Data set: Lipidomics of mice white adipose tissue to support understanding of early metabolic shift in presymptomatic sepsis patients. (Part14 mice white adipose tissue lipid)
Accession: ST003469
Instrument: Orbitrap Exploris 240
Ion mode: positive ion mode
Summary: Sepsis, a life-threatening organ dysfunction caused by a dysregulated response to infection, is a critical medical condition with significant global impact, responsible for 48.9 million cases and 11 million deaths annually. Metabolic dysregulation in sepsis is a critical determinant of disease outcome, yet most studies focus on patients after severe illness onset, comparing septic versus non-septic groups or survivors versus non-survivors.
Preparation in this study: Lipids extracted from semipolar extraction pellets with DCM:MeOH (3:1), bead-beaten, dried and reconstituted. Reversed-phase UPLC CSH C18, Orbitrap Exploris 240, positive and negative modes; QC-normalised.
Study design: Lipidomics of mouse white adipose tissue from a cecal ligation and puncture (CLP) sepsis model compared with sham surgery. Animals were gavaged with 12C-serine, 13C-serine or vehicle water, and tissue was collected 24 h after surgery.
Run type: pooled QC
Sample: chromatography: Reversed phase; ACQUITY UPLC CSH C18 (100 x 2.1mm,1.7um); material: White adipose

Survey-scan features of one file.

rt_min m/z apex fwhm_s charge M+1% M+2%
16.04 1350.372 2.2e6 4 - - -
16.04 1406.435 5.9e5 4 1 131 -
16.06 922.786 1.6e6 4 1 68 -
16.06 794.723 9.4e5 5 1 52 25
16.06 927.742 8.8e5 5 1 63 21
16.06 768.708 6.9e5 7 1 49 -
16.06 943.716 6.0e5 5 1 71 -
16.07 841.669 1.3e6 5 1 55 21
16.08 1453.478 3.3e6 3 1 106 81
16.08 825.695 2.5e6 5 1 60 18
16.08 876.798 2.4e6 5 1 56 17
16.08 1452.477 2.2e6 3 - - -
16.09 820.739 6.9e6 5 1 53 17
16.09 867.684 4.8e6 4 1 55 23
16.09 862.786 1.3e6 5 1 59 17
16.10 888.802 5.9e6 4 1 57 21
16.10 900.279 2.8e6 4 1 91 37
16.10 899.279 1.4e6 4 - - -
16.10 1249.841 6.5e5 3 2 188 -
16.12 1063.302 7.4e6 3 - - -
16.15 202.078 4.1e6 5 1 12 -
16.15 203.086 9.1e5 4 - - -
16.15 913.799 6.7e5 5 - - -
16.16 912.799 6.7e5 4 - - -
16.16 971.729 5.8e5 4 1 67 -
16.17 982.880 9.8e5 5 1 66 -
16.17 968.864 9.2e5 4 1 82 -
16.18 924.801 2.5e6 7 1 77 -
16.19 1072.307 1.5e6 3 1 103 92
16.19 1147.327 1.5e6 3 1 100 65
16.19 998.289 1.4e6 3 1 87 96
16.19 1146.326 1.3e6 3 - - -
16.19 924.270 1.2e6 3 1 90 86
16.19 1295.366 1.2e6 3 1 86 67
16.19 1220.345 1.1e6 3 1 108 -
16.19 1294.365 7.6e5 3 - - -
16.19 922.786 7.3e5 4 1 79 -
16.19 852.250 7.1e5 3 1 68 -
16.19 1443.405 6.9e5 5 1 84 68
16.19 1368.384 6.1e5 2 1 128 -
